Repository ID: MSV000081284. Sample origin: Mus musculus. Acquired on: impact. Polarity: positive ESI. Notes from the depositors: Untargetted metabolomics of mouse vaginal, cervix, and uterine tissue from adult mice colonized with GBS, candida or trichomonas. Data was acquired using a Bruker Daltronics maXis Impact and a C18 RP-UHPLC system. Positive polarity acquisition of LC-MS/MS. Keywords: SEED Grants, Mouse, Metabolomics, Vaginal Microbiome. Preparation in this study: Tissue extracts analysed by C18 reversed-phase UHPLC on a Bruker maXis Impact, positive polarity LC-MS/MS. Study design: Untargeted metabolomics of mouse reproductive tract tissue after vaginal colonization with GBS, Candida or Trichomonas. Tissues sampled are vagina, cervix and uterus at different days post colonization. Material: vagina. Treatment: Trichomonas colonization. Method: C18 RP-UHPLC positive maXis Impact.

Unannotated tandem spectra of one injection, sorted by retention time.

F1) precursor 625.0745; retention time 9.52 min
m/z (Th)	rel_int
393.9650	2.1
477.9805	4.2
539.9992	10.1
558.0061	4.5
622.0198	100.0
623.0236	18.0
625.0756	9.9

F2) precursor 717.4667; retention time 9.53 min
m/z (Th)	rel_int
184.0723	10.1
226.9494	4.2
330.8861	7.3
398.8661	5.5
420.8522	7.4
490.8100	7.6
540.7828	4.9
558.7891	12.8
715.4988	5.8
717.4636	100.0

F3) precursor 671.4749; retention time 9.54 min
m/z (Th)	rel_int
184.0726	7.1
265.9541	3.1
335.2132	12.5
336.2205	3.4
391.2414	5.1
654.0906	2.8
668.7656	12.9
669.1017	13.9
669.4367	12.0
671.4758	100.0

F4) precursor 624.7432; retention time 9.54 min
m/z (Th)	rel_int
475.9857	2.2
477.9814	3.5
539.9975	8.9
558.0085	4.0
622.0193	100.0
623.0217	16.8
624.7401	10.7

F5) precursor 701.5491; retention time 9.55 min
m/z (Th)	rel_int
124.9989	2.9
158.9615	4.7
184.0711	100.0
185.0752	7.3
226.9496	14.3

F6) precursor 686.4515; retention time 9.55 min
m/z (Th)	rel_int
199.1679	49.2
255.2290	100.0
256.2284	50.6
283.2605	19.8
311.2912	32.7
312.2856	34.1
683.4266	41.3
683.7734	24.1
683.9150	18.8
684.4420	35.1

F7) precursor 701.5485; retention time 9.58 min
m/z (Th)	rel_int
158.9627	3.1
184.0714	100.0
185.0747	6.8
226.9496	15.2
698.1108	2.1
701.5518	2.7

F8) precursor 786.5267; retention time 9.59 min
m/z (Th)	rel_int
164.0050	3.6
184.0721	15.7
625.5054	2.5
643.4577	6.1
644.4553	2.3
647.4822	2.6
741.4462	2.5
766.1644	2.4
784.4741	6.8
786.5266	100.0

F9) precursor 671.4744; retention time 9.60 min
m/z (Th)	rel_int
184.0668	5.8
333.1977	7.2
335.2136	9.3
391.2405	11.8
592.4757	8.1
668.7689	5.0
669.0942	7.6
669.3943	5.8
669.4581	71.1
671.4742	100.0

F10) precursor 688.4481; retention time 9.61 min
m/z (Th)	rel_int
158.9616	4.2
255.2261	3.8
685.4383	10.2
685.7546	4.9
686.4598	5.3
688.4451	100.0

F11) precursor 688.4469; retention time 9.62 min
m/z (Th)	rel_int
226.9501	3.2
685.4374	5.6
686.4554	4.6
688.4478	100.0

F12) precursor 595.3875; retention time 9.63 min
m/z (Th)	rel_int
184.8839	3.5
226.9478	5.5
240.9165	6.2
252.8703	6.4
595.3865	100.0
